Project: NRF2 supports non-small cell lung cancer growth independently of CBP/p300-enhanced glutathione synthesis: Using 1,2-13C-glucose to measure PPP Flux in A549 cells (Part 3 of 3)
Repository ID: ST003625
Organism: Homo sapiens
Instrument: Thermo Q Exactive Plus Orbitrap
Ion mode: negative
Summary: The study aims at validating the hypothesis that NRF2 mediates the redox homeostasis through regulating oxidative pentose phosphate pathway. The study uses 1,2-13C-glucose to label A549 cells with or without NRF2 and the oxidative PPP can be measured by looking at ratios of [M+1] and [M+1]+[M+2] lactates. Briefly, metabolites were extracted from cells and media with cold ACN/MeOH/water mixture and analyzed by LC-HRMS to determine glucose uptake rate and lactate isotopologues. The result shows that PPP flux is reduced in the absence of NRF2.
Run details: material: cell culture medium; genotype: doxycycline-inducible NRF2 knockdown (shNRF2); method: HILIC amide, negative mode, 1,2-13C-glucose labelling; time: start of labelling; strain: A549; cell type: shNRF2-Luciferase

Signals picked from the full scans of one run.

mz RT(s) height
562.874 9 8.9e4
383.881 10 5.2e5
381.882 10 5.0e5
249.100 10 4.5e5
392.846 10 2.7e5
370.916 10 1.8e5
560.876 10 1.8e5
178.843 10 1.8e5
223.019 10 1.7e5
390.847 10 1.6e5
199.133 10 1.1e5
125.042 10 1.1e5
69.008 10 8.0e5
101.060 10 5.6e5
346.872 10 1.8e5
180.839 10 1.2e5
142.974 10 1.1e5
268.942 10 8.7e4
248.952 10 8.2e4
132.056 11 7.2e5
124.050 11 6.8e5
107.043 11 5.4e5
248.847 11 3.0e5
110.035 11 2.1e5
184.062 11 1.3e5
194.973 11 1.1e5
238.949 11 8.9e4
147.011 11 8.6e4
106.075 11 8.1e4
69.008 12 1.2e6
66.008 12 6.2e5
131.035 12 4.7e5
110.035 12 2.7e5
67.029 12 2.1e5
119.016 13 6.1e5
91.029 14 1.4e6
132.056 14 1.3e6
120.056 14 8.6e5
106.042 14 3.2e5
249.100 14 3.0e5
106.036 14 1.3e5
106.005 14 1.1e5
62.003 14 1.0e5
118.040 15 6.8e5
93.019 15 2.0e5
93.008 15 1.7e5
120.019 15 1.1e5
146.046 15 8.2e4
90.008 15 5.1e5
66.008 15 5.1e5
117.020 15 2.7e5
65.997 15 1.3e5
94.003 15 1.1e5
132.056 15 1.7e6
161.046 15 2.2e5
121.040 15 2.2e5
106.075 15 1.7e5
94.040 15 1.1e5
94.029 15 1.1e5
124.050 15 1.2e6
118.040 15 7.4e5
264.100 15 9.7e4
79.029 16 1.6e5
137.035 16 1.1e5
255.100 16 8.2e4
117.020 16 2.6e5
67.029 16 4.3e5
64.005 16 9.5e4
69.008 17 1.1e6
241.120 17 7.9e4
215.104 17 7.6e4
96.055 17 5.2e5
249.089 17 9.4e4
124.050 17 1.3e6
104.024 17 3.6e5
169.051 17 2.5e5
155.035 17 2.4e5
108.019 17 2.3e5
143.035 17 2.0e5
81.044 17 1.6e5
122.071 17 1.1e5
166.061 17 9.2e4
116.933 17 8.2e4
92.024 18 1.0e6
95.024 18 4.0e5
248.846 18 2.7e5
139.050 18 1.1e5
192.077 18 1.0e5
158.035 18 9.3e4
131.035 18 1.5e6
157.051 18 1.3e6
171.067 18 1.3e6
118.040 18 1.2e6
105.045 18 1.1e6
159.067 18 1.0e6
186.078 18 9.2e5
133.051 18 9.0e5
148.051 18 8.5e5
123.055 18 8.1e5
147.067 18 7.9e5
121.051 18 7.8e5
116.024 18 6.5e5
172.062 18 6.2e5
134.035 18 6.1e5
144.056 18 5.9e5
150.066 18 5.9e5
213.089 18 5.4e5
198.078 18 5.2e5
122.035 18 5.2e5
134.071 18 4.5e5
173.082 18 4.5e5
175.062 18 4.4e5
162.066 18 4.4e5
108.055 18 4.2e5
225.089 18 4.2e5
161.082 18 4.1e5
146.071 18 3.9e5
107.024 18 3.8e5
210.078 18 3.7e5
185.082 18 3.6e5
184.062 18 3.5e5
200.093 18 3.5e5
237.089 18 3.3e5
189.077 18 3.3e5
142.040 18 3.1e5
183.067 18 3.1e5
188.093 18 3.0e5
149.046 18 2.9e5
212.094 18 2.8e5
158.046 18 2.8e5
202.073 18 2.7e5
211.073 18 2.7e5
156.056 18 2.6e5
174.078 18 2.5e5
89.013 18 2.5e5
239.105 18 2.4e5
187.062 18 2.4e5
162.077 18 2.2e5
190.073 18 2.2e5
160.051 18 2.2e5
196.062 18 2.1e5
158.071 18 2.0e5
252.100 18 2.0e5
173.046 18 1.9e5
160.062 18 1.9e5
214.073 18 1.9e5
115.029 18 1.9e5
227.105 18 1.9e5
146.035 18 1.9e5
201.089 18 1.8e5
117.045 18 1.7e5
266.116 18 1.7e5
188.057 18 1.7e5
201.077 18 1.6e5
182.046 18 1.6e5
229.084 18 1.6e5
223.073 18 1.5e5
224.094 18 1.5e5
191.093 18 1.5e5
251.105 18 1.5e5
228.089 18 1.4e5
174.066 18 1.4e5
147.030 18 1.3e5
197.083 18 1.3e5
222.078 18 1.3e5
170.046 18 1.3e5
230.104 18 1.3e5
203.093 18 1.2e5
226.109 18 1.2e5
240.100 18 1.1e5
164.046 18 1.1e5
278.116 18 1.1e5
181.051 18 1.1e5
187.098 18 1.1e5
125.034 18 1.1e5
187.073 18 1.1e5
176.082 18 1.0e5
199.073 18 9.8e4
170.071 18 9.6e4
93.045 18 9.4e4
149.082 18 9.0e4
226.073 18 8.8e4
129.045 18 8.3e4
151.050 18 8.1e4
195.067 18 8.1e4
218.104 18 8.0e4
291.111 18 8.0e4
151.061 18 7.8e4
176.057 18 7.8e4
305.127 18 7.5e4
202.109 18 7.5e4
215.093 18 7.4e4
163.062 18 7.7e5
177.077 18 3.2e5
119.060 18 1.6e5
164.082 18 1.2e5
238.085 18 1.0e5
243.100 18 1.0e5
214.109 18 7.7e4
129.091 18 5.6e5
97.039 18 5.1e5
138.066 18 3.8e5
249.100 18 3.0e5
80.024 18 1.4e5
68.013 19 4.7e5
62.003 19 7.8e4
117.019 19 2.1e5
165.077 19 1.5e5
96.055 19 5.1e5
205.072 19 2.2e5
119.024 19 1.7e5
160.070 19 1.2e5
141.066 19 7.8e4
124.050 20 9.1e5
117.020 20 1.6e5
121.059 20 8.7e4
248.847 21 2.8e5
116.024 22 3.1e5
117.020 22 1.2e5
69.008 23 8.8e5
116.024 24 5.4e5
104.024 24 3.1e5
117.020 24 1.9e5
169.051 24 1.9e5
170.046 24 1.4e5
188.057 24 9.8e4
200.057 24 9.5e4
108.038 24 1.1e5
130.040 24 1.4e6
119.034 24 1.3e6
186.078 24 7.9e5
147.067 24 7.7e5
97.039 24 5.8e5
68.013 24 5.7e5
122.035 24 5.0e5
172.062 24 4.8e5
173.082 24 4.7e5
138.066 24 4.4e5
161.082 24 4.1e5
200.093 24 3.7e5
107.024 24 3.3e5
135.066 24 2.9e5
188.093 24 2.6e5
107.037 24 2.6e5
212.094 24 2.4e5
121.040 24 2.4e5
174.078 24 2.3e5
216.088 24 2.2e5
178.061 24 2.2e5
162.078 24 2.0e5
211.073 24 2.0e5
133.040 24 1.8e5
196.062 24 1.8e5
239.105 24 1.7e5
173.046 24 1.7e5
201.077 24 1.7e5
174.066 24 1.6e5
165.077 24 1.6e5
227.105 24 1.6e5
214.073 24 1.4e5
253.120 24 1.3e5
199.073 24 1.3e5
146.035 24 1.3e5
243.100 24 1.3e5
148.062 24 1.3e5
230.105 24 1.2e5
135.030 24 1.2e5
251.105 24 1.2e5
203.093 24 1.2e5
93.008 24 1.1e5
197.082 24 1.1e5
264.100 24 1.1e5
254.116 24 1.1e5
226.073 24 1.1e5
122.071 24 1.0e5
226.109 24 9.3e4
111.055 24 9.3e4
112.050 24 9.0e4
242.104 24 8.6e4
199.098 24 8.2e4
257.116 24 8.2e4
214.109 24 8.1e4
134.054 24 8.0e4
268.131 24 7.8e4
176.093 24 7.7e4
69.008 24 1.0e6
66.008 24 2.4e5
136.051 25 7.2e5
110.035 25 4.7e5
82.029 25 4.1e5
82.040 25 3.2e5
65.997 25 1.8e5
67.029 25 1.7e5
80.024 25 1.7e5
61.019 25 1.1e5
98.035 25 7.5e4
120.056 25 1.3e6
124.050 25 1.2e6
131.035 25 1.1e6
171.067 25 9.1e5
190.073 25 2.8e5
210.078 25 2.6e5
158.071 25 2.0e5
108.019 25 2.0e5
155.035 25 1.6e5
204.089 25 1.2e5
180.077 25 9.0e4
226.084 25 8.5e4
69.008 26 1.1e6
249.099 26 4.6e5
118.926 26 1.3e5
130.991 26 1.0e6
87.044 26 5.5e5
337.906 26 4.5e5
110.023 26 1.3e5
346.260 26 9.8e4
119.016 26 1.0e6
73.028 26 7.7e5
134.046 26 2.5e5
146.907 26 1.5e5
129.990 26 1.1e5
85.003 26 3.2e5
169.877 26 2.7e5
101.023 26 1.5e5
137.009 26 1.0e5
153.030 26 1.0e5
87.019 26 9.0e4
183.102 26 8.0e4
99.044 26 7.8e4
112.954 26 7.7e4
135.970 27 1.1e6
101.060 27 7.2e5
117.927 27 6.3e5
257.939 27 1.6e5
137.985 27 8.5e4
127.039 27 7.5e4
172.957 27 8.2e5
328.071 27 1.2e5
314.930 27 1.1e5
147.962 27 8.0e4
248.846 27 5.1e5
136.990 27 1.8e5
159.938 27 1.2e5
119.016 28 1.1e6
195.905 28 2.5e5
63.991 28 1.0e5
130.094 28 8.2e4
158.938 28 5.2e5
218.006 28 1.9e5
99.019 28 1.3e5
197.092 28 1.2e5
196.994 28 2.5e5
278.000 28 1.8e5
157.086 29 2.0e5
134.894 29 4.7e5
248.990 29 2.7e5
132.922 29 1.0e5
346.872 29 8.3e4
129.091 29 6.1e5
112.984 29 5.8e5
222.968 29 1.3e5
121.943 29 1.2e5
369.097 29 9.3e4
398.124 29 8.7e4
237.950 29 8.4e4
135.970 29 1.0e6
298.060 29 8.7e4
154.993 30 2.1e5
118.029 30 1.5e5
293.176 30 1.1e5
117.927 30 5.7e5
118.926 30 1.6e5
248.998 30 1.0e5
139.998 30 9.1e4
196.903 30 8.9e4
143.020 30 7.6e4
130.991 30 9.7e5
249.100 30 5.1e5
232.925 30 2.0e5
272.883 30 2.5e5
348.043 30 9.4e4
127.039 30 7.5e4
114.933 31 3.1e5
192.911 31 8.4e4
95.980 32 8.4e4
249.002 32 7.9e4
248.850 32 3.3e5
232.979 32 1.3e5
71.013 33 1.5e5
248.944 33 9.0e4
130.991 33 1.1e6
173.957 33 1.3e5
72.992 33 9.8e4
129.018 33 9.5e4
117.927 33 6.3e5
354.086 33 1.2e5
273.883 33 7.9e4
210.931 34 2.8e5
248.994 34 1.5e5
194.905 34 1.4e6
